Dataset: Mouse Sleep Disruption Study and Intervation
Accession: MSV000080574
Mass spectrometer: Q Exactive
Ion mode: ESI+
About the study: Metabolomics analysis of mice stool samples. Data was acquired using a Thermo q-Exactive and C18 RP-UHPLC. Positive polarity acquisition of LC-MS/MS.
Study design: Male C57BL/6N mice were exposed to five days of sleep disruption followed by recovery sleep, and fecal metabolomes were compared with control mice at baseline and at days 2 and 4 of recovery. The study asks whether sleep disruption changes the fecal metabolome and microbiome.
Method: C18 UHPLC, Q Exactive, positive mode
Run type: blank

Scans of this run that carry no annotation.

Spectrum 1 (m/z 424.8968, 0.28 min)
+++ over 30%: 90.9767 220.9348 288.9213. ++ 5 to 30%: 80.9481. + up to 5%: 65.8925 91.0829 197.1177 356.8504 372.8834.

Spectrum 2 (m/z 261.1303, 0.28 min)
+++ over 30%: 90.9767 261.1314. ++ 5 to 30%: 57.0704 84.9599. + up to 5%: 64.0769 80.9479 154.9330 172.9433 190.9536 205.1209 220.9354 237.9088 238.9456.

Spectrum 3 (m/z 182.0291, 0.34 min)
+++ over 30%: 113.9637 159.0132. ++ 5 to 30%: 72.9374 116.9661 130.9819 131.9742 141.9587 144.9975 156.9976 158.0170 159.9692 160.0135. + up to 5%: 90.9477 111.9683.

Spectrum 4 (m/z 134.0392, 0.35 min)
+++ over 30%: 84.9598 97.0076 111.0232 120.0236 134.0393. ++ 5 to 30%: 56.9652 74.9312 78.9973 102.0128 102.9702 120.9809. + up to 5%: 91.0228 92.9494 93.0127.

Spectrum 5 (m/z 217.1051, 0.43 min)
+++ over 30%: 105.0335 217.1049. ++ 5 to 30%: 111.0442 128.9504 155.0705 173.0811 176.9715 194.9439 197.0122 199.9973. + up to 5%: 80.9478 145.8843 152.9395 215.0222.

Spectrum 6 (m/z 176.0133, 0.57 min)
+++ over 30%: 106.9920 125.0025 128.9507 146.9613 158.0029. ++ 5 to 30%: 55.9349 88.9685 97.0076 114.9715 125.9609 135.9454 153.9560 158.9615 176.0135.

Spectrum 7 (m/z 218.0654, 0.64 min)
+++ over 30%: 105.0336 194.9436. ++ 5 to 30%: 106.0367 128.9509 154.9419 172.9532 176.9716 194.9824 195.9433 197.0121 199.9958 212.9530. + up to 5%: 176.9334 190.9636.

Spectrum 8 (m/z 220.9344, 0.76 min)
+++ over 30%: 90.9767 105.0334 174.9848. ++ 5 to 30%: 57.0703 95.0494 138.0890 161.0969 178.1228 196.9400 197.0121 198.0015. + up to 5%: 83.0858.

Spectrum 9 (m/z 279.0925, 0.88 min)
+++ over 30%: 84.9595 149.0234 200.9187 279.0930. ++ 5 to 30%: 57.0703 80.9480 213.9231 218.9296 219.0573 228.9138 237.9082 255.9132 256.8813 256.9080.

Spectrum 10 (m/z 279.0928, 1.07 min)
+++ over 30%: 80.9480 149.0231 279.0930. ++ 5 to 30%: 84.9599 182.9066 200.9192 218.9292 219.0568 228.9129 232.9327 237.9079 256.8826 256.9081 274.9188.

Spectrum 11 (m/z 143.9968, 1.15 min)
+++ over 30%: 84.9598. ++ 5 to 30%: 79.0181 88.0232 102.9703 120.0236 120.9809 122.0193. + up to 5%: 56.9653 70.0128 97.0077 121.9661 125.9864 143.9969.

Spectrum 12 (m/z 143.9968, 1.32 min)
+++ over 30%: 84.9598. ++ 5 to 30%: 79.0181 88.0232 102.9703 120.0236 120.9809 122.0192. + up to 5%: 56.9653 70.0129 97.0077 121.9662 125.9863 143.9969.
